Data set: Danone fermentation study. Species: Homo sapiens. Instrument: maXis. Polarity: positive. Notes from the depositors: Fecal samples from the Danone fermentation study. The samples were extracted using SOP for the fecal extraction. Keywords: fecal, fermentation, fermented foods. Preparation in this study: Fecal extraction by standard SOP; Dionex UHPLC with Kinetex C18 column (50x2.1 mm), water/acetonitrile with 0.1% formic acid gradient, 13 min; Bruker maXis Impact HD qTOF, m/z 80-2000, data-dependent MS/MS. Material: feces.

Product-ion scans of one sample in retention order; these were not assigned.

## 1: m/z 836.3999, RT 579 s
87.0768  23
117.1350  34
344.6989  18
389.4004  25
409.4210  19
438.4564  17
496.5212  25
505.5247  19
554.5821  21
670.7048  19
833.4180  26
833.9070  25
833.9648  36
836.3947  100

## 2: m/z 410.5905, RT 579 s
81.0956  43
83.0748  54
130.1694  46
133.1138  46
134.0255  46
141.1220  65
155.1439  48
161.1562  56
171.1816  46
175.1752  100
201.0949  48
229.2513  70
231.2623  44
391.1199  52

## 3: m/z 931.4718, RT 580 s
87.0754  12
117.1342  10
175.1996  8
447.4615  9
505.5276  9
563.5898  9
621.6561  11
679.7162  11
737.7889  12
795.8430  8
928.4958  25
928.9951  42
929.5217  100
931.4764  87

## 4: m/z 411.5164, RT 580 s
81.0988  62
97.1354  55
101.1070  44
148.1380  45
151.1964  56
157.1512  44
167.0607  48
175.1808  45
181.1064  45
253.2975  44
282.2382  45
369.9342  52
405.8288  58
409.4065  100

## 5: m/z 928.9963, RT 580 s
87.0755  65
117.1330  52
447.4631  35
505.5244  40
563.5901  63
621.6524  64
622.6638  36
679.7106  75
737.7813  53
795.8493  43
907.9580  35
908.4681  57
927.0309  31
928.9967  100

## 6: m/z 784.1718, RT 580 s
81.0605  14
87.0764  19
99.1155  13
115.1214  8
305.9864  8
496.5088  10
621.6573  9
641.1826  8
737.7761  9
781.5028  15
781.8328  20
782.1844  24
782.5200  33
784.1715  100

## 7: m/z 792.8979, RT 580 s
101.1056  9
157.1785  5
211.1854  4
224.2666  3
468.5240  4
568.0912  4
747.7659  4
748.7773  4
789.1619  4
789.3541  4
789.8107  4
789.8987  4
789.9796  4
792.8950  100

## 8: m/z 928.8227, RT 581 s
87.0594  74
117.1110  35
175.1671  30
505.4256  34
563.4871  34
621.5306  37
679.5853  41
737.6455  49
795.6992  35
853.7531  34
907.7941  28
908.3046  46
908.7937  37
928.8207  100

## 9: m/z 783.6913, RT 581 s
87.0579  9
175.1662  5
215.1866  5
389.3352  5
438.3739  7
445.3119  6
447.3803  6
679.6017  6
700.1144  5
781.3500  9
781.6874  14
781.7671  6
782.0378  37
783.6848  100

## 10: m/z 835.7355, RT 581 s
99.0987  21
117.1133  14
175.1662  13
467.4022  12
496.4239  17
525.9506  15
612.5306  13
737.6484  13
783.3293  12
795.7046  14
833.2529  13
833.7561  16
833.8038  14
835.7414  100

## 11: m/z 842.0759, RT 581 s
87.0601  10
101.1142  7
117.1128  9
525.4500  8
563.4879  7
583.5040  7
679.5896  7
757.6634  7
783.6952  8
784.0253  9
784.3625  7
840.0876  17
840.4286  19
842.0779  100

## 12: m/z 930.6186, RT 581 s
87.0426  12
117.0905  4
175.1319  3
505.3348  4
563.3729  4
621.4163  4
679.4636  3
853.5795  3
907.6160  8
908.1196  4
927.1871  3
928.1459  28
928.6445  36
930.6209  100

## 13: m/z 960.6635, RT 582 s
99.0803  4
337.1044  4
679.4445  5
737.4976  3
792.6157  6
795.5167  3
957.6426  3
957.6879  3
958.0180  3
958.1951  16
958.3502  4
958.6468  8
958.6951  12
960.6686  100

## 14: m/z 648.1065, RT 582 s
117.0929  6
186.1282  4
216.1377  3
247.8339  6
337.1043  100
338.1049  17
563.3676  4
621.4293  3
645.4543  4
645.5155  3
645.7639  3
646.4321  5
646.4667  4
648.1066  61

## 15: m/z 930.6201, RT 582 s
87.0429  10
117.0912  3
175.1322  2
203.1263  3
621.4169  2
795.5375  3
907.6232  8
908.1289  7
908.6224  6
926.6743  4
927.7101  3
928.1426  26
928.6483  35
930.6227  100

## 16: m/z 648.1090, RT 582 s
87.0431  3
99.0770  4
117.0849  5
175.1362  4
186.1242  7
215.1459  3
247.8295  5
267.1736  3
305.8724  5
337.1041  95
338.1072  15
612.4078  3
646.4322  5
648.1072  100

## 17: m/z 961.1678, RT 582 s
99.0775  4
117.0892  4
175.1306  3
795.5468  3
957.1573  4
957.3275  2
957.6768  3
958.1185  3
958.1861  19
958.3283  2
958.6919  18
959.2011  12
959.6548  30
961.1694  100

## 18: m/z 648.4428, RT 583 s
81.0289  5
117.0913  6
175.1343  3
186.1233  3
247.8321  5
267.1763  4
305.8754  3
337.1029  78
338.1072  9
447.2951  4
608.4290  3
646.4392  3
646.9282  3
648.4431  100

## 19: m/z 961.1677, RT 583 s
175.1360  3
447.2912  3
505.3387  3
621.4191  3
679.4666  4
737.4997  3
911.6432  3
957.1893  3
957.6761  4
958.1955  13
958.6926  18
959.2013  9
959.6606  29
961.1696  100

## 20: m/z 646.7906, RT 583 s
117.0896  22
157.1188  11
186.1235  14
215.1429  8
233.1765  12
267.1738  7
337.1046  100
338.1067  8
447.2951  10
505.3382  7
563.3774  9
603.4102  13
641.4649  11
644.4572  7

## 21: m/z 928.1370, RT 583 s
87.0418  51
117.0889  28
203.1258  12
337.1086  10
389.2463  10
505.3367  8
823.5276  8
907.6152  34
908.1130  36
908.6212  15
909.1287  15
925.6603  23
926.1652  18
928.1419  100

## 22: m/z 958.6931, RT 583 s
87.0431  12
115.0737  15
159.1357  13
337.1026  15
447.2930  20
505.3365  19
563.3763  22
737.5016  20
795.5435  16
955.7205  12
956.2173  16
956.7141  11
957.1891  18
958.6890  100

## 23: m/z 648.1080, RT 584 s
115.0762  3
117.0909  3
215.1454  4
244.1678  3
267.1803  3
325.2211  3
337.1037  48
338.1086  5
438.7875  3
505.3332  4
563.3767  4
621.4175  3
646.4533  4
648.1080  100

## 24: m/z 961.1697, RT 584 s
447.3035  2
505.3364  4
621.4159  2
679.4541  3
737.5054  3
795.5422  2
957.1720  2
957.6769  3
958.1182  2
958.1885  13
958.6957  14
959.1937  9
959.6555  19
961.1703  100

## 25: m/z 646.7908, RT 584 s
117.0897  29
186.1248  16
233.1762  12
244.1665  14
247.8305  11
248.1652  16
267.1759  21
325.2176  12
337.1036  100
389.2482  17
505.3320  13
563.3721  21
621.4180  18
646.7859  13

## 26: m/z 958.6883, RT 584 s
117.0898  28
157.1245  12
175.1311  13
389.2505  14
447.2925  20
505.3419  14
621.4190  20
679.4575  17
737.4965  18
795.5442  17
853.5885  20
911.6189  13
957.1823  19
958.6906  100

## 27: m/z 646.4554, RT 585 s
81.0288  16
115.0737  17
117.0901  35
157.1208  19
175.1333  17
186.1223  23
267.1753  29
325.2189  22
337.1051  100
389.2505  17
409.2706  18
438.2819  19
621.4199  18
646.4590  32

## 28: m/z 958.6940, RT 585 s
87.0427  14
117.0911  17
175.1335  16
331.2174  14
505.3385  17
563.3754  15
679.4638  20
680.4585  14
737.5040  19
795.5389  16
853.5784  12
854.5905  11
955.7192  12
958.6935  100

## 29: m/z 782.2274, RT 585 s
87.0417  61
117.0886  43
233.1765  35
351.2271  46
389.2498  56
438.2931  55
447.2951  44
467.3116  35
496.3344  54
680.4691  48
737.4871  43
779.5164  48
780.5541  46
782.2205  100

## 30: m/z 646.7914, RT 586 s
81.0302  22
99.0787  25
117.0906  32
175.1322  17
186.1250  35
215.1461  24
244.1652  18
247.8313  24
273.1850  27
337.1048  100
380.2507  19
409.2693  18
447.2909  22
646.7969  19

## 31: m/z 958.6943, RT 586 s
99.0790  13
117.0898  17
175.1306  14
389.2484  14
447.2956  16
505.3381  15
563.3768  29
621.4181  19
679.4608  20
737.5089  30
795.5493  19
853.5893  15
955.7180  14
958.6953  100

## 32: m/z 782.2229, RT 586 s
87.0423  22
117.0909  39
233.1788  21
409.2698  21
438.2874  24
467.3089  25
496.3281  23
505.3252  21
525.3497  26
679.4662  23
737.5040  28
738.5013  20
780.5665  22
782.2202  100

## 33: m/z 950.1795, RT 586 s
99.0800  24
117.0899  54
175.1322  31
233.1743  25
244.1663  25
505.3361  24
563.3757  27
621.4156  25
679.4647  30
737.4902  23
945.6389  51
946.1473  100
946.6495  79
947.1524  37

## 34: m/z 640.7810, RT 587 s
81.0305  45
99.0793  46
117.0891  79
175.1321  66
186.1254  56
215.1465  46
247.8306  86
267.1772  63
389.2574  42
447.2918  47
621.4153  57
638.0929  84
638.4288  100
638.7590  47

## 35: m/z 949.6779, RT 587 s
117.0911  39
175.1315  36
186.1222  20
233.1782  20
273.1881  29
563.3749  22
621.4157  25
679.4579  23
737.5051  27
853.5878  22
945.6432  93
946.1464  100
946.6474  62
947.1548  19

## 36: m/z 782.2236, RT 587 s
87.0431  39
117.0903  35
233.1719  28
389.2542  29
409.2625  28
447.2987  30
467.3045  27
467.8074  24
496.3340  49
554.3736  38
582.3880  30
679.4608  31
737.4935  35
782.2166  100

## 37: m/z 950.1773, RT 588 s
117.0907  46
157.1216  30
175.1319  47
233.1725  53
244.1673  45
273.1854  43
302.2104  44
331.2268  32
563.3791  32
679.4636  35
737.5061  38
945.6448  60
946.1470  100
946.6443  68

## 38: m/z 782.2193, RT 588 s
87.0426  37
101.0948  40
117.0894  34
175.1327  35
305.8749  23
409.2686  24
447.2937  24
467.3112  30
525.3532  21
563.3752  23
583.3887  23
779.5051  25
780.5650  42
782.2251  100

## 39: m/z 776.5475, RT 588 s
117.0890  64
157.1019  49
175.1321  100
186.1215  44
233.1740  46
325.2245  62
409.2662  67
438.2890  75
467.3119  66
525.3458  52
554.3672  54
583.3941  55
679.4581  61
737.5151  46

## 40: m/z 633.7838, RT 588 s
87.0419  31
108.0849  28
115.0750  41
117.0892  100
137.1071  33
175.1319  100
177.1269  30
186.1217  55
206.1364  33
273.1930  33
319.1871  29
447.3006  45
563.3738  35
631.3945  59

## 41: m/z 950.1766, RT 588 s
101.0951  49
117.0894  100
175.1307  68
186.1232  53
215.1440  45
233.1743  64
244.1651  52
273.1890  73
302.2077  54
621.4195  43
679.4576  57
737.4987  45
946.1465  100
946.6537  64

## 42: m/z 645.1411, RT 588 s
81.0298  58
99.0790  54
117.0901  81
215.1469  82
233.1745  54
247.8315  77
267.1784  75
305.8710  67
389.2519  69
447.2912  55
467.3062  55
505.3367  72
563.3771  60
621.4169  100

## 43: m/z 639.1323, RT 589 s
81.0290  76
87.0425  71
99.0779  57
117.0914  90
186.1223  77
247.8291  100
267.1750  79
380.2464  80
389.2464  74
409.2698  68
438.2854  60
447.2966  83
505.3359  57
637.4386  62

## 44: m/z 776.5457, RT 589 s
99.0792  59
101.0945  57
117.0898  100
157.1201  58
175.1318  96
380.2444  61
389.2565  57
438.2929  70
447.2952  64
496.3300  67
525.8499  61
554.3751  63
679.4518  53
737.5020  52

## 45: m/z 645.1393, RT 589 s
81.0298  65
99.0792  65
117.0898  97
175.1338  60
244.1652  64
247.8297  86
267.1792  89
305.8725  68
389.2489  73
438.2905  58
447.2915  68
505.3372  68
563.3798  100
621.4174  65

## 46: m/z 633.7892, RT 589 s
81.0302  50
87.0429  32
108.0842  36
115.0770  32
117.0896  100
137.1059  51
166.1268  28
175.1314  33
233.1728  47
319.1920  42
390.2537  27
505.3347  50
631.4119  30
631.4924  27

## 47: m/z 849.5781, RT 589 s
87.0420  11
175.1343  7
679.5295  7
805.5236  7
845.0768  7
845.5869  10
846.0744  5
846.5777  9
846.9052  7
847.0936  23
847.2514  5
847.5930  19
847.8948  7
849.5750  100

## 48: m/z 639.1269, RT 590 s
81.0316  75
87.0411  83
117.0895  48
175.1322  79
215.1442  55
244.1656  64
247.8305  100
371.2457  51
389.2551  80
409.2649  67
438.2858  76
447.2914  77
467.3100  60
563.3741  57

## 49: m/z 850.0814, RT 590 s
117.0920  8
215.1649  6
805.5373  8
826.5984  8
827.0605  8
846.0970  6
846.5881  9
846.9100  7
847.1080  27
847.2377  8
847.3248  6
847.6021  34
848.1010  25
850.0743  100

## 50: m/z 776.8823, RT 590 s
99.0801  57
117.0907  100
175.1304  62
267.1807  55
409.2655  76
467.3089  80
496.3362  56
505.3368  60
525.3516  92
525.8498  48
554.3711  54
563.3718  52
679.4603  55
737.4965  49

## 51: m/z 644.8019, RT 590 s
99.0797  69
117.0898  88
175.1315  55
186.1236  70
233.1756  73
247.8326  100
267.1764  72
389.2540  74
438.2898  93
447.2918  87
467.3075  81
505.3358  77
563.3751  80
621.4238  66

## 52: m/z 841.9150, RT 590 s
99.0798  5
175.1321  5
233.1734  5
438.2896  5
467.3019  5
496.3305  6
554.3712  8
783.5424  10
783.8742  13
784.2025  12
795.5468  7
839.9395  15
840.2719  20
841.9178  100

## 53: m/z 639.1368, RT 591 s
81.0300  73
117.0894  100
175.1326  56
215.1455  82
247.8299  92
248.1648  54
325.1942  67
389.2528  63
409.2666  55
438.2887  67
447.2946  82
467.3089  53
505.3300  72
637.1833  82

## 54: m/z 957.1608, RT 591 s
87.0435  31
117.0896  34
175.1319  26
233.1765  27
389.2490  22
505.3340  40
563.3745  32
621.4189  46
679.4583  43
737.5026  40
795.5411  41
853.5887  28
955.1900  23
957.1674  100

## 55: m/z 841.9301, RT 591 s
87.0449  15
186.1249  16
233.1767  16
554.3628  24
583.3927  21
737.5041  16
783.5395  44
783.8798  30
784.2040  22
784.5443  20
784.8716  22
839.6186  15
839.9342  50
840.2616  100

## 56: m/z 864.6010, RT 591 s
117.0935  11
157.1219  10
233.1747  10
416.7607  9
842.2448  11
860.5073  9
860.5833  20
860.9254  35
861.2595  15
861.5778  17
862.1198  29
862.6035  14
862.6607  16
864.6006  100

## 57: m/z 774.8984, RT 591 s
99.0794  76
101.0955  42
117.0906  100
175.1319  79
186.1233  48
247.8304  46
305.8741  47
325.2200  41
409.2660  80
438.2851  59
447.2910  42
467.3145  45
496.3272  68
679.4587  53

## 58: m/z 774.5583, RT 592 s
81.0296  48
117.0898  100
175.1336  47
233.1725  51
267.1732  43
389.2620  32
409.2690  36
438.2869  51
447.2946  32
496.3350  52
525.3499  44
583.3929  38
583.8954  33
737.4942  32

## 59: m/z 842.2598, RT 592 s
87.0416  11
117.0886  13
447.2933  8
467.3173  9
783.5350  22
783.8677  18
784.2119  12
784.5421  9
795.5532  10
838.6417  9
839.9299  27
840.2651  34
840.6006  29
842.2482  100

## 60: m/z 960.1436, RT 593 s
87.0418  7
117.0888  5
447.2946  5
505.3347  7
563.3781  5
621.4232  7
679.4642  9
737.5049  8
795.5419  7
937.1411  6
957.1658  22
957.6652  32
958.1884  57
960.1449  100
